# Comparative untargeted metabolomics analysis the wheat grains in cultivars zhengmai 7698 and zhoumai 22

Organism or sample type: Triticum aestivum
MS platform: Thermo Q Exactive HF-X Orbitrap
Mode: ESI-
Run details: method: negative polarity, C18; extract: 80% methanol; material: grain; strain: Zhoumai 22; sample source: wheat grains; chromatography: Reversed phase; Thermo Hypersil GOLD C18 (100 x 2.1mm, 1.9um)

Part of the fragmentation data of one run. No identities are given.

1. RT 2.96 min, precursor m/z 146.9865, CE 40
{"Mz": [81.7092, 68.9738, 50.7137, 90.0315],
 "int": [100, 78, 78, 71]}

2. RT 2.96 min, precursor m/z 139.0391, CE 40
{"Mz": [62.4074, 72.4853, 98.7520, 101.7746, 106.6954, 94.3165],
 "int": [100, 59, 54, 49, 48, 45]}

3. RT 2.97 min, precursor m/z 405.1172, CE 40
{"Mz": [111.0191, 301.0053, 108.9661, 252.7744, 204.7948],
 "int": [100, 28, 18, 18, 16]}

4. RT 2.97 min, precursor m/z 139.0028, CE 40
{"Mz": [62.3503, 61.3094, 62.3534, 129.7612, 52.3350, 79.9449, 51.9388],
 "int": [100, 94, 87, 78, 77, 69, 68]}

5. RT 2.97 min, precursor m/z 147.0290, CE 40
{"Mz": [62.3826, 88.7468, 89.4248, 57.4106, 62.2511, 124.6490, 80.2683, 109.3045],
 "int": [100, 98, 95, 80, 77, 77, 74, 72]}

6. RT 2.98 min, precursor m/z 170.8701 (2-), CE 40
{"Mz": [142.9456, 126.8800, 98.9556, 114.9504, 142.9915, 216.0596, 126.9525, 92.9948, 103.0388, 97.0284],
 "int": [100, 99, 85, 70, 54, 53, 35, 28, 26, 24]}

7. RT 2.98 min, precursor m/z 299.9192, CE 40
{"Mz": [214.1840, 96.9595, 214.1593, 96.9693, 261.2036, 78.9575, 232.2352, 82.9635, 93.9219, 190.0436],
 "int": [100, 17, 16, 10, 8, 8, 7, 7, 7, 7]}

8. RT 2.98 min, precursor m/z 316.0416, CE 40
{"Mz": [300.9770, 180.0670, 248.0552, 202.0517, 159.8940, 79.9077, 281.3174],
 "int": [100, 46, 39, 29, 24, 23, 22]}

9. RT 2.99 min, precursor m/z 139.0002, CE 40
{"Mz": [62.3613, 55.6602, 59.1609, 126.2428, 52.6750],
 "int": [100, 94, 88, 87, 81]}

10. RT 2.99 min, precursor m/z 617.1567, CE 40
{"Mz": [214.8161, 214.7910, 301.0075, 300.9670, 51.9685],
 "int": [100, 19, 17, 16, 8]}

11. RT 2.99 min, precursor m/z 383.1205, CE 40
{"Mz": [300.9968, 125.0327, 307.1446, 297.0396, 88.9417],
 "int": [100, 46, 43, 41, 41]}

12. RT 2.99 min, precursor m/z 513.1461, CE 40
{"Mz": [513.1538, 301.0035, 59.0132, 113.0246, 219.1430, 328.2060, 358.7436, 441.8596, 262.8771, 280.7399],
 "int": [100, 35, 34, 32, 29, 28, 28, 27, 27, 27]}

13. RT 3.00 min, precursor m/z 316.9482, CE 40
{"Mz": [214.3611, 214.3340, 112.9845, 300.9951, 62.4209, 115.6587, 101.2166, 111.2168, 76.3122],
 "int": [100, 52, 50, 41, 15, 10, 10, 10, 10]}

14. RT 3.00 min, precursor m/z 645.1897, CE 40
{"Mz": [218.8690, 62.3664, 365.5697, 96.6183, 59.5483, 57.9954, 91.8572, 100.4014],
 "int": [100, 27, 23, 21, 21, 21, 19, 19]}

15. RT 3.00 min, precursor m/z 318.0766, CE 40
{"Mz": [216.9169, 216.8906, 128.0356, 301.0034, 177.0334, 196.8357],
 "int": [100, 83, 78, 61, 29, 22]}

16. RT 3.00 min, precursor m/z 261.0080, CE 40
{"Mz": [261.0114, 181.0521, 119.0499, 232.9530, 243.0627, 170.2129, 117.8874],
 "int": [100, 71, 39, 29, 24, 23, 21]}

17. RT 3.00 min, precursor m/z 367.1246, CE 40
{"Mz": [217.1643, 367.1265, 300.9745, 301.0046],
 "int": [100, 24, 18, 17]}

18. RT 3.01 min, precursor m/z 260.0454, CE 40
{"Mz": [260.0477, 130.0860, 232.0524, 230.0357, 221.1690, 221.1938, 180.0671, 64.8849, 119.0496],
 "int": [100, 58, 23, 22, 21, 20, 19, 11, 11]}

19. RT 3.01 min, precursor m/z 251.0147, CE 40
{"Mz": [218.9301, 183.0294, 224.2475, 70.9988, 126.0446, 162.1340],
 "int": [100, 76, 31, 25, 25, 24]}

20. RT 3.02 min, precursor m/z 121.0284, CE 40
{"Mz": [121.0283, 62.3909, 60.6386, 81.3526, 68.4028, 71.2561, 56.4184, 56.4590, 74.7814],
 "int": [100, 10, 7, 6, 6, 6, 6, 6, 6]}

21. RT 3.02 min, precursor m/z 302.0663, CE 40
{"Mz": [216.0126, 302.0673, 208.1927],
 "int": [100, 77, 74]}

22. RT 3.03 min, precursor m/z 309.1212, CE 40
{"Mz": [215.1193, 309.1177, 146.0820, 300.9765, 215.0943, 59.0130, 70.0160, 60.9470],
 "int": [100, 60, 42, 27, 15, 14, 10, 9]}

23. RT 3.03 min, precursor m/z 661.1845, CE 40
{"Mz": [300.9957, 437.1201, 499.9419, 101.0778, 133.1720],
 "int": [100, 35, 30, 27, 26]}

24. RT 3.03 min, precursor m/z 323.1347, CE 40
{"Mz": [300.9963, 78.9583, 59.0130, 162.0162, 125.1587, 71.0130],
 "int": [100, 84, 45, 45, 40, 39]}

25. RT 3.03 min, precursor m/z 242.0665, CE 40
{"Mz": [217.5219, 78.9586, 168.0437, 95.6754, 96.4878, 93.5830],
 "int": [100, 52, 16, 13, 12, 12]}

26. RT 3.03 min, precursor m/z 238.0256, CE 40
{"Mz": [215.2679, 180.0682, 181.9176, 142.9469, 191.9109],
 "int": [100, 31, 21, 17, 17]}

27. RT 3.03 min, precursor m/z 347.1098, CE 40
{"Mz": [347.1099, 290.8958, 190.1915, 170.9234, 52.0660, 96.0507, 65.0507],
 "int": [100, 74, 61, 54, 53, 49, 47]}

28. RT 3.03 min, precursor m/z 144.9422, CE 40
{"Mz": [121.0388, 73.7774, 81.5605, 91.8400, 110.4087, 93.8626, 55.0131],
 "int": [100, 86, 85, 83, 82, 76, 76]}

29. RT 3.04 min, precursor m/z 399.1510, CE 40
{"Mz": [300.9857, 399.1552, 237.1000, 71.0132, 364.9106, 265.9957, 67.0822, 202.0370, 101.0244, 59.0131],
 "int": [100, 75, 62, 48, 40, 39, 37, 34, 33, 33]}

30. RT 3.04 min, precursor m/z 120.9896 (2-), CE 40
{"Mz": [219.6773, 143.1089, 90.6302, 143.6923, 82.8832, 51.3964],
 "int": [100, 22, 22, 21, 19, 18]}

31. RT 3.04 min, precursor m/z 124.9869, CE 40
{"Mz": [62.3929, 82.5151],
 "int": [100, 78]}

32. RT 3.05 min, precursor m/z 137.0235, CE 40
{"Mz": [55.5823, 66.7328],
 "int": [100, 94]}

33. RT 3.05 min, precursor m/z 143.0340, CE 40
{"Mz": [62.3821, 91.0137, 110.6081, 53.0971, 59.8382],
 "int": [100, 86, 83, 63, 63]}

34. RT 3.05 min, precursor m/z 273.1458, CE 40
{"Mz": [216.2220, 227.0700, 216.1969, 184.0629, 97.0849, 204.8966],
 "int": [100, 67, 45, 17, 15, 15]}

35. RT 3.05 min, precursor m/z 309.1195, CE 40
{"Mz": [309.1202, 146.0825, 300.9840, 59.0128, 113.0238, 226.2457, 193.1223],
 "int": [100, 54, 48, 18, 15, 14, 14]}

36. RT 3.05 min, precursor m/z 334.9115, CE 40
{"Mz": [300.9915, 198.9380, 96.0232, 304.3542, 64.9713, 142.1537, 131.1311, 144.9138],
 "int": [100, 48, 43, 40, 40, 39, 39, 38]}

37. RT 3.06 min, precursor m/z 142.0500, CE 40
{"Mz": [62.3581, 81.7871, 66.1364, 122.0060],
 "int": [100, 77, 76, 72]}

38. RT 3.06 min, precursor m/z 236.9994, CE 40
{"Mz": [214.1001, 120.9966, 115.0036, 152.9976, 132.9903, 169.0126, 158.9582, 74.9904, 120.9883, 157.1880],
 "int": [100, 29, 20, 13, 12, 10, 8, 8, 7, 7]}

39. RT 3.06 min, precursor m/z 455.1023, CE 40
{"Mz": [215.9365, 301.0008, 112.9854, 418.2802, 158.9378],
 "int": [100, 23, 17, 12, 10]}

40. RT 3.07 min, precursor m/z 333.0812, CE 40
{"Mz": [59.0127, 87.0080, 89.0004, 155.8670, 145.8172],
 "int": [100, 97, 91, 89, 89]}

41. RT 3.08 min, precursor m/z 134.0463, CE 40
{"Mz": [134.0474, 61.8312, 84.9087, 56.2395],
 "int": [100, 56, 54, 47]}

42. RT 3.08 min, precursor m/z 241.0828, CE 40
{"Mz": [241.0833, 150.9149, 221.0542, 212.9183, 168.9275, 173.0457, 221.0280, 194.9071, 212.8947, 151.0513],
 "int": [100, 55, 35, 29, 29, 21, 19, 19, 19, 16]}

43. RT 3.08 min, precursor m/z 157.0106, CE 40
{"Mz": [89.0232, 157.0145, 97.0041, 114.0309, 96.9693, 96.9597, 127.0041],
 "int": [100, 11, 8, 8, 6, 6, 4]}

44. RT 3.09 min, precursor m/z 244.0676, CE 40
{"Mz": [216.0755, 244.0708, 130.0874, 52.9084],
 "int": [100, 69, 26, 23]}

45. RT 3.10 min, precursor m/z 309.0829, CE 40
{"Mz": [146.0832, 59.0129, 215.8877, 216.9255, 158.8311],
 "int": [100, 58, 53, 38, 29]}

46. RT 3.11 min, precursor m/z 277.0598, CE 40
{"Mz": [215.6312, 215.6044, 62.3978, 249.0284, 55.2021, 51.6300, 142.6645, 59.5909, 83.0504, 59.0527],
 "int": [100, 73, 22, 20, 19, 17, 16, 16, 15, 15]}

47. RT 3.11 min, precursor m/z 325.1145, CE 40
{"Mz": [325.1162, 181.0733, 300.9801, 163.0623, 59.0130, 85.0288, 101.0242, 138.8359, 161.0464, 57.0338],
 "int": [100, 93, 43, 35, 29, 27, 26, 25, 25, 24]}

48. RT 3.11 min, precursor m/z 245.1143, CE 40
{"Mz": [245.1147, 129.1038, 142.9787, 184.9786, 116.0717, 58.0765, 130.0882, 115.0031, 176.9012, 201.1273],
 "int": [100, 74, 27, 27, 25, 25, 25, 23, 23, 20]}

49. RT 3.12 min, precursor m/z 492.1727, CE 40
{"Mz": [492.1786, 301.0045, 150.0565, 166.1194],
 "int": [100, 86, 81, 50]}

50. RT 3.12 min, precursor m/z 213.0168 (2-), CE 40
{"Mz": [216.7755, 87.0084, 114.0560, 216.8013, 150.9160, 111.0194, 301.0016, 62.3834, 127.0024, 79.5965],
 "int": [100, 62, 47, 39, 38, 36, 30, 28, 22, 21]}

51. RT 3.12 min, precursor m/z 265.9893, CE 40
{"Mz": [134.0462, 150.0413, 217.8723, 219.8483, 219.9856, 133.0158, 237.9961, 130.0878, 176.0586, 219.8256],
 "int": [100, 31, 18, 14, 13, 9, 6, 6, 6, 5]}

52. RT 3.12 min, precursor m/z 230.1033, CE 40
{"Mz": [186.0236, 181.8991, 184.9509, 185.9275, 98.0242, 102.0556, 99.9251, 116.0716, 212.0581, 103.9200],
 "int": [100, 97, 85, 78, 73, 66, 56, 56, 53, 44]}

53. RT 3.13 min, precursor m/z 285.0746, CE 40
{"Mz": [215.1976, 214.8446, 173.0481, 68.8803],
 "int": [100, 8, 8, 8]}

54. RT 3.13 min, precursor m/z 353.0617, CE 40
{"Mz": [219.2326, 219.2077, 301.0078, 295.1049, 129.8775, 85.1131, 124.8285, 337.1570],
 "int": [100, 85, 64, 56, 43, 40, 38, 37]}

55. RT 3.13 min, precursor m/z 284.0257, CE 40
{"Mz": [256.0309, 114.9516, 221.1899, 142.9465, 221.1651, 98.9560, 59.9287],
 "int": [100, 44, 40, 30, 24, 23, 16]}

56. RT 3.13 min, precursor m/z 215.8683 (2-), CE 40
{"Mz": [125.8720, 217.5423, 217.5680, 144.0302, 157.8635, 301.0061, 300.9726, 62.3748, 126.8810, 55.5444],
 "int": [100, 71, 60, 44, 43, 32, 30, 23, 21, 20]}

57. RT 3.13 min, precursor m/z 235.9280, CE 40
{"Mz": [120.9965, 115.0034, 152.9977, 104.9952, 132.9900, 212.1497, 169.0128, 201.1091],
 "int": [100, 85, 58, 33, 31, 31, 29, 27]}

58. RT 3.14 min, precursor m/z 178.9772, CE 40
{"Mz": [134.9869, 90.9969, 178.9774, 150.9531, 59.0126, 89.0230],
 "int": [100, 38, 30, 9, 8, 5]}

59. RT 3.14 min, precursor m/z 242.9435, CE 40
{"Mz": [174.9555, 146.9601, 118.9651],
 "int": [100, 66, 15]}

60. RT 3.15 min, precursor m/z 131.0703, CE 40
{"Mz": [62.3626, 88.1664, 108.9184, 53.6773, 80.9273, 83.5559],
 "int": [100, 85, 83, 78, 78, 78]}

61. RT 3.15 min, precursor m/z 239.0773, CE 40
{"Mz": [102.9566, 210.8972, 78.9582, 133.8242],
 "int": [100, 94, 41, 32]}

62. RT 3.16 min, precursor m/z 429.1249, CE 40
{"Mz": [220.5637, 62.3564, 50.2757, 182.5019, 300.9791, 107.3646, 81.6959, 268.5563, 93.9415, 134.5560],
 "int": [100, 33, 26, 25, 24, 23, 23, 22, 22, 22]}

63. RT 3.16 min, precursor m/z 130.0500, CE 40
{"Mz": [101.9736, 79.2217, 63.5910, 88.5974, 86.7127, 81.0488, 67.1339, 108.2372, 68.9057],
 "int": [100, 90, 86, 82, 82, 81, 79, 76, 74]}

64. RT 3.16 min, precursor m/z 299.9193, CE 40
{"Mz": [219.5845, 138.6341, 99.9253, 227.5567, 120.8034, 74.3523, 84.9761, 189.6002, 108.1540, 246.8979],
 "int": [100, 21, 20, 20, 20, 19, 18, 18, 18, 18]}

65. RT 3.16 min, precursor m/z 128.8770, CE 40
{"Mz": [106.6087, 60.6141, 88.4285],
 "int": [100, 100, 97]}

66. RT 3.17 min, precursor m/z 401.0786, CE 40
{"Mz": [135.0324, 401.0803, 300.3263, 346.3584, 236.1934],
 "int": [100, 78, 60, 56, 53]}

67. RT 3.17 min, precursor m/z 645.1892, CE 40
{"Mz": [645.1947, 466.1477, 301.0020, 131.1437, 326.7614, 161.1851, 294.9677, 71.0132],
 "int": [100, 45, 41, 40, 40, 39, 36, 34]}

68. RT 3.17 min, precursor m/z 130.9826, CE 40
{"Mz": [62.4023, 66.8541, 66.7277, 51.0408],
 "int": [100, 92, 77, 76]}

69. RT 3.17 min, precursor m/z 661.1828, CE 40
{"Mz": [300.9856, 226.2272, 318.8926, 283.6989, 113.9424],
 "int": [100, 36, 34, 34, 32]}

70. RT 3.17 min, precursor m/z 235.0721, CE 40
{"Mz": [235.0704, 147.0048, 148.0402, 216.9243, 84.1137],
 "int": [100, 89, 81, 77, 66]}

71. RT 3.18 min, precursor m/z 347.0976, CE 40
{"Mz": [215.2621, 300.9866, 88.0687],
 "int": [100, 78, 61]}

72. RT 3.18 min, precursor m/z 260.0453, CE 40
{"Mz": [260.0460, 130.0863, 215.7672, 230.0381, 232.0523, 178.8870, 177.7816, 117.0997, 121.0526, 59.0790],
 "int": [100, 59, 54, 32, 20, 12, 11, 11, 11, 10]}

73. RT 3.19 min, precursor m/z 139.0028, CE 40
{"Mz": [60.6837, 62.3654, 70.3537],
 "int": [100, 89, 71]}

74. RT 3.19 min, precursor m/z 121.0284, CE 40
{"Mz": [121.0285, 62.3866, 93.0578, 56.0656, 64.4624],
 "int": [100, 12, 7, 6, 6]}

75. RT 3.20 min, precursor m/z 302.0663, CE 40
{"Mz": [302.0663, 161.7945, 272.3405],
 "int": [100, 79, 74]}

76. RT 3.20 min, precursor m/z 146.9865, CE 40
{"Mz": [78.2769, 50.2590, 62.3711, 84.7944, 143.7072, 97.9547, 84.8409, 53.5214, 83.1177, 114.2446],
 "int": [100, 98, 92, 91, 85, 83, 82, 79, 78, 78]}

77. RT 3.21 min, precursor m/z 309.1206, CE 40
{"Mz": [309.1212, 300.9715, 146.0831, 301.0148, 59.0129, 216.9238, 236.2050, 159.0618],
 "int": [100, 51, 35, 34, 22, 15, 14, 13]}

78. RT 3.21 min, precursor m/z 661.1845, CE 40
{"Mz": [219.7808, 300.9785, 62.3610, 162.5915, 99.0944, 62.1189, 52.7482, 151.2197, 126.4497],
 "int": [100, 28, 25, 19, 18, 18, 17, 17, 16]}

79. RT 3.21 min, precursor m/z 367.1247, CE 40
{"Mz": [214.9779, 300.9865, 226.2617, 137.0250, 148.8893, 101.9679, 300.1264, 215.0354, 215.0177, 74.9532],
 "int": [100, 94, 74, 69, 61, 60, 60, 52, 51, 47]}

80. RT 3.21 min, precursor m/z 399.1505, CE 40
{"Mz": [217.8504, 217.8770, 399.1549, 300.9983, 99.8921, 78.0430],
 "int": [100, 65, 55, 44, 23, 22]}

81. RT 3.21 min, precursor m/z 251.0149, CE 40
{"Mz": [183.0262, 251.0187, 231.1243, 194.9246, 89.0235],
 "int": [100, 34, 22, 19, 19]}

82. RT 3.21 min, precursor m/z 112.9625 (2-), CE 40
{"Mz": [216.8454, 216.8707, 77.5917, 90.1766, 127.4778, 180.3866, 140.1307, 62.3821],
 "int": [100, 34, 17, 16, 16, 16, 15, 14]}

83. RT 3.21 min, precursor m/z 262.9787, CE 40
{"Mz": [151.0011, 111.0086, 194.9924, 118.0405, 142.9581, 97.0829, 256.7534],
 "int": [100, 74, 64, 55, 51, 49, 49]}

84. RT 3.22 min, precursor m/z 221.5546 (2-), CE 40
{"Mz": [215.1732, 192.9282, 174.9200, 301.0088, 59.0130, 62.4017, 206.0224, 92.9954, 193.9310, 317.6140],
 "int": [100, 58, 26, 17, 13, 12, 12, 12, 11, 9]}

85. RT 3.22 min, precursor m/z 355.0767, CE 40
{"Mz": [300.9960, 215.1833, 215.1335, 292.9704, 263.1812, 201.7598],
 "int": [100, 75, 73, 58, 52, 49]}

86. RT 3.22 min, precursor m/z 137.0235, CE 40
{"Mz": [62.3503, 113.9398, 99.9007, 129.2471],
 "int": [100, 100, 84, 82]}

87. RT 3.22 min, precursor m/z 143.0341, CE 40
{"Mz": [96.2511, 62.4095, 58.2271, 118.2749, 65.7952, 92.8195, 62.4064],
 "int": [100, 98, 90, 87, 86, 80, 78]}

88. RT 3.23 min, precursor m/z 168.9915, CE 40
{"Mz": [168.9925, 125.0246, 96.9609, 124.9586, 120.9906, 112.9560, 97.0292, 151.0037, 140.9514, 125.0613],
 "int": [100, 96, 76, 68, 67, 61, 58, 55, 46, 39]}

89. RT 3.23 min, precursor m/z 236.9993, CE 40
{"Mz": [152.9968, 115.0029, 120.9956, 126.9141, 132.9905, 80.9139, 125.8424],
 "int": [100, 86, 78, 47, 46, 43, 42]}

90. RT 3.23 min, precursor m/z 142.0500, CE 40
{"Mz": [58.2293, 66.1159, 137.4900, 50.8752, 50.9447, 64.6440, 64.3837],
 "int": [100, 99, 97, 97, 94, 92, 88]}

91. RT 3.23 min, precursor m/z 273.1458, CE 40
{"Mz": [227.0672, 218.6426, 218.6168, 125.1910, 138.8264, 73.3335, 138.8024, 58.1689],
 "int": [100, 83, 32, 17, 16, 16, 14, 13]}

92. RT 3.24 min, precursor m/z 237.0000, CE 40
{"Mz": [216.9030, 120.9964, 132.9906, 152.9972, 115.0029, 111.9715],
 "int": [100, 28, 18, 17, 15, 10]}

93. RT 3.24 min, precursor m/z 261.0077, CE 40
{"Mz": [261.0116, 181.0516, 163.0403, 214.9291, 133.0878, 90.0775],
 "int": [100, 79, 45, 41, 32, 31]}

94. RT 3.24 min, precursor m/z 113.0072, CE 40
{"Mz": [84.2010, 79.5146, 62.4103, 77.0157],
 "int": [100, 95, 92, 86]}

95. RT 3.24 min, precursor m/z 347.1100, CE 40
{"Mz": [215.2753, 300.9973, 135.0666, 122.1325],
 "int": [100, 66, 50, 45]}

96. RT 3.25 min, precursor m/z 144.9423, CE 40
{"Mz": [62.4075, 117.9840, 140.4502, 83.9326],
 "int": [100, 80, 75, 69]}

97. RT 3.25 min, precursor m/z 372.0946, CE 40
{"Mz": [301.0136, 300.9771, 249.0624, 78.0372, 86.0136],
 "int": [100, 94, 54, 46, 42]}

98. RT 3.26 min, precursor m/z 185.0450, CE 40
{"Mz": [156.8939, 140.8986, 156.9565, 140.9618, 140.9451, 141.0927, 116.9284, 117.0194, 73.0289, 121.0102],
 "int": [100, 72, 63, 40, 39, 38, 27, 20, 18, 17]}

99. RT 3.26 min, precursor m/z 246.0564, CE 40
{"Mz": [246.0598, 202.0680, 158.0769, 68.0517, 108.0414, 150.0548, 152.9968],
 "int": [100, 87, 44, 34, 33, 32, 30]}

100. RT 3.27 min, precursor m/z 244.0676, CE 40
{"Mz": [216.0732, 175.9615, 130.0878, 188.0786, 146.9624],
 "int": [100, 29, 24, 19, 17]}
